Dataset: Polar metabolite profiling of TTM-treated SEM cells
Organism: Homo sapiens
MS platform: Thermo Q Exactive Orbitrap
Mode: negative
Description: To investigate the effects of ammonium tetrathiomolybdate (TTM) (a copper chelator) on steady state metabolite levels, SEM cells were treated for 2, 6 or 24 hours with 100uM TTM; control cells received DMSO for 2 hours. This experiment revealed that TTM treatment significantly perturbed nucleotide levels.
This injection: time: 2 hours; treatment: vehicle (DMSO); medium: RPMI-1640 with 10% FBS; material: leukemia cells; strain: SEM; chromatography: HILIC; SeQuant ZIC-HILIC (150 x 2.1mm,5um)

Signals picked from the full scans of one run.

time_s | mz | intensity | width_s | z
631 | 204.023 | 2.2e5 | 10 | -
632 | 263.040 | 3.0e6 | 62 | -
632 | 385.026 | 1.9e6 | 19 | 1
632 | 131.035 | 1.1e6 | 19 | -
632 | 198.985 | 6.4e5 | 13 | -
632 | 127.003 | 4.3e5 | 15 | -
633 | 376.997 | 1.3e6 | 9 | -
633 | 448.073 | 3.2e5 | 23 | -
633 | 420.059 | 2.7e5 | 14 | -
633 | 237.999 | 2.1e5 | 9 | -
635 | 306.046 | 4.3e5 | 15 | -
635 | 105.014 | 3.8e5 | 20 | -
635 | 538.080 | 2.9e5 | 12 | -
636 | 264.044 | 4.0e5 | 34 | -
636 | 430.043 | 2.4e5 | 13 | -
636 | 419.063 | 2.2e5 | 7 | -
636 | 506.059 | 2.0e5 | 15 | -
637 | 348.025 | 3.6e6 | 19 | -
637 | 291.016 | 2.1e6 | 16 | -
637 | 237.025 | 2.0e6 | 19 | -
637 | 247.026 | 1.9e6 | 13 | -
637 | 275.021 | 1.8e6 | 9 | -
637 | 396.971 | 1.7e6 | 16 | -
637 | 305.032 | 1.5e6 | 13 | -
637 | 219.031 | 1.4e6 | 15 | -
637 | 71.014 | 8.4e5 | 13 | -
637 | 248.041 | 6.1e5 | 24 | -
637 | 352.981 | 5.5e5 | 10 | -
637 | 280.977 | 4.9e5 | 19 | -
637 | 274.025 | 4.8e5 | 6 | -
637 | 189.004 | 4.0e5 | 13 | -
637 | 304.035 | 3.9e5 | 13 | -
637 | 408.971 | 2.4e5 | 10 | -
637 | 262.028 | 2.1e5 | 15 | -
638 | 445.053 | 9.1e5 | 12 | -
638 | 86.025 | 9.0e5 | 13 | -
638 | 705.974 | 4.5e5 | 15 | -
638 | 193.007 | 2.0e5 | 7 | -
639 | 507.992 | 1.2e6 | 15 | -
639 | 105.022 | 8.7e5 | 19 | -
639 | 444.062 | 6.0e5 | 14 | -
639 | 290.020 | 5.4e5 | 15 | -
639 | 246.030 | 5.1e5 | 9 | -
639 | 168.990 | 5.0e5 | 12 | -
639 | 351.026 | 4.6e5 | 17 | -
639 | 363.025 | 4.6e5 | 14 | -
639 | 545.967 | 3.4e5 | 16 | -
639 | 248.077 | 2.4e5 | 14 | -
640 | 527.956 | 3.1e6 | 17 | -
640 | 414.051 | 1.8e6 | 12 | -
640 | 263.475 | 1.7e6 | 20 | -
640 | 350.072 | 1.2e6 | 22 | -
640 | 289.033 | 7.7e5 | 16 | -
640 | 529.955 | 4.8e5 | 27 | -
640 | 278.051 | 4.1e5 | 16 | -
640 | 158.009 | 3.8e5 | 15 | -
640 | 427.025 | 3.3e5 | 15 | -
640 | 438.069 | 2.5e5 | 7 | -
640 | 348.094 | 2.4e5 | 21 | -
641 | 378.048 | 1.1e6 | 10 | 1
641 | 78.959 | 5.5e5 | 13 | -
641 | 264.474 | 3.1e5 | 10 | -
641 | 392.083 | 2.6e5 | 20 | -
643 | 421.042 | 2.0e6 | 12 | -
643 | 161.045 | 1.6e6 | 15 | -
643 | 365.053 | 1.2e6 | 10 | -
643 | 507.043 | 1.2e6 | 9 | 1
643 | 320.030 | 1.2e6 | 14 | -
643 | 408.059 | 7.1e5 | 9 | 1
643 | 579.065 | 5.0e5 | 13 | -
643 | 384.039 | 4.3e5 | 9 | -
643 | 449.037 | 3.7e5 | 24 | -
643 | 465.032 | 2.2e5 | 9 | -
644 | 134.046 | 3.3e6 | 12 | -
644 | 426.021 | 3.1e6 | 17 | -
644 | 392.027 | 3.0e6 | 7 | -
644 | 99.009 | 2.1e6 | 16 | -
644 | 154.014 | 1.5e6 | 35 | -
644 | 403.032 | 1.5e6 | 8 | -
644 | 226.035 | 1.3e6 | 13 | -
644 | 201.040 | 1.3e6 | 10 | -
644 | 219.014 | 1.2e6 | 13 | -
644 | 240.998 | 1.1e6 | 15 | -
644 | 451.052 | 1.0e6 | 25 | -
644 | 391.032 | 9.9e5 | 8 | -
644 | 528.958 | 8.5e5 | 17 | -
644 | 263.975 | 5.4e5 | 17 | -
644 | 377.052 | 4.9e5 | 12 | -
644 | 319.030 | 4.7e5 | 16 | -
644 | 402.036 | 4.2e5 | 7 | -
644 | 444.077 | 3.9e5 | 16 | -
644 | 364.057 | 3.9e5 | 14 | -
644 | 348.037 | 3.9e5 | 9 | -
644 | 407.062 | 3.5e5 | 8 | -
644 | 307.030 | 3.4e5 | 35 | -
644 | 252.014 | 3.4e5 | 31 | -
644 | 337.058 | 3.2e5 | 12 | -
644 | 380.063 | 3.2e5 | 9 | -
644 | 341.051 | 3.1e5 | 22 | -
644 | 331.067 | 2.8e5 | 6 | -
644 | 382.992 | 2.5e5 | 13 | -
644 | 230.030 | 2.2e5 | 9 | -
644 | 225.061 | 2.2e5 | 10 | -
644 | 336.046 | 2.1e5 | 8 | -
645 | 281.051 | 3.6e6 | 23 | -
645 | 204.051 | 2.7e6 | 15 | -
645 | 206.030 | 2.1e6 | 9 | -
645 | 433.042 | 1.1e6 | 14 | -
645 | 74.025 | 8.8e5 | 19 | -
645 | 496.061 | 3.9e5 | 7 | -
645 | 318.046 | 3.8e5 | 19 | -
645 | 422.094 | 2.0e5 | 22 | -
646 | 414.067 | 2.2e6 | 19 | 1
646 | 146.009 | 1.8e6 | 13 | -
646 | 497.058 | 1.3e6 | 10 | 1
646 | 277.037 | 1.2e6 | 22 | -
646 | 249.042 | 6.6e5 | 30 | -
646 | 432.046 | 3.0e5 | 14 | -
646 | 371.062 | 2.6e5 | 10 | -
647 | 149.009 | 1.9e6 | 13 | -
647 | 365.016 | 1.1e6 | 9 | -
647 | 377.017 | 1.0e6 | 13 | -
647 | 135.023 | 9.9e5 | 13 | -
647 | 88.988 | 6.7e5 | 16 | -
647 | 361.041 | 3.1e5 | 10 | -
647 | 369.031 | 2.4e5 | 8 | -
647 | 342.047 | 2.2e5 | 15 | -
648 | 426.981 | 1.4e6 | 16 | -
648 | 453.032 | 1.2e6 | 13 | -
648 | 118.014 | 6.6e5 | 12 | -
648 | 537.052 | 5.3e5 | 27 | -
648 | 282.054 | 3.6e5 | 17 | -
648 | 428.027 | 2.9e5 | 22 | -
648 | 339.093 | 2.5e5 | 15 | -
648 | 344.062 | 2.4e5 | 15 | -
648 | 609.075 | 2.4e5 | 7 | -
650 | 452.048 | 2.4e6 | 25 | -
650 | 346.056 | 4.5e5 | 31 | -
650 | 735.987 | 3.9e5 | 17 | -
650 | 439.052 | 3.5e5 | 35 | -
650 | 376.020 | 2.9e5 | 9 | -
651 | 378.036 | 2.6e6 | 21 | -
651 | 409.043 | 1.3e6 | 21 | -
651 | 184.025 | 8.2e5 | 17 | -
651 | 463.053 | 6.9e5 | 36 | -
651 | 526.072 | 5.6e5 | 15 | -
651 | 408.046 | 3.6e5 | 30 | -
651 | 744.084 | 3.4e5 | 10 | -
651 | 433.061 | 3.1e5 | 24 | -
652 | 135.024 | 2.6e6 | 7 | -
652 | 527.068 | 2.4e6 | 12 | 1
652 | 173.009 | 1.9e6 | 14 | -
652 | 295.067 | 1.8e6 | 30 | 1
652 | 406.031 | 1.5e6 | 10 | -
652 | 240.014 | 1.2e6 | 16 | -
652 | 111.008 | 1.1e6 | 17 | -
652 | 422.998 | 1.1e6 | 8 | -
652 | 72.993 | 7.4e5 | 5 | -
652 | 209.009 | 5.4e5 | 36 | -
652 | 324.057 | 4.1e5 | 12 | -
652 | 541.064 | 3.5e5 | 17 | -
653 | 399.042 | 8.6e5 | 12 | -
653 | 457.994 | 7.2e5 | 13 | -
653 | 438.981 | 6.4e5 | 14 | -
653 | 306.052 | 5.6e5 | 9 | -
653 | 105.757 | 4.4e5 | 19 | -
653 | 453.051 | 4.1e5 | 25 | -
653 | 266.059 | 2.8e5 | 12 | -
653 | 153.993 | 2.7e5 | 45 | -
653 | 376.088 | 2.6e5 | 7 | -
653 | 228.015 | 2.5e5 | 12 | -
653 | 208.046 | 2.4e5 | 16 | -
653 | 364.020 | 2.3e5 | 17 | -
654 | 243.014 | 6.6e5 | 24 | -
654 | 534.968 | 6.3e5 | 12 | -
654 | 380.052 | 2.5e5 | 22 | -
654 | 346.077 | 2.4e5 | 16 | -
654 | 118.004 | 2.4e5 | 22 | -
654 | 159.066 | 2.3e5 | 9 | -
655 | 402.995 | 1.3e6 | 14 | -
655 | 598.102 | 3.5e5 | 13 | -
655 | 139.040 | 3.2e5 | 52 | -
655 | 193.007 | 3.1e5 | 8 | -
655 | 123.009 | 2.9e5 | 25 | -
655 | 282.020 | 2.9e5 | 9 | -
655 | 366.104 | 2.5e5 | 51 | -
655 | 294.178 | 2.1e5 | 7 | -
656 | 437.018 | 3.6e6 | 26 | 1
656 | 456.992 | 3.2e6 | 16 | -
656 | 88.988 | 1.6e6 | 23 | -
656 | 272.041 | 1.1e6 | 29 | -
656 | 452.992 | 4.9e5 | 13 | -
656 | 108.004 | 2.5e5 | 20 | -
656 | 427.984 | 2.0e5 | 15 | -
658 | 307.047 | 1.7e6 | 20 | -
658 | 279.052 | 1.4e6 | 22 | -
658 | 135.038 | 6.0e5 | 24 | -
658 | 105.016 | 3.0e5 | 14 | -
658 | 469.046 | 2.8e5 | 12 | -
658 | 331.030 | 2.6e5 | 10 | -
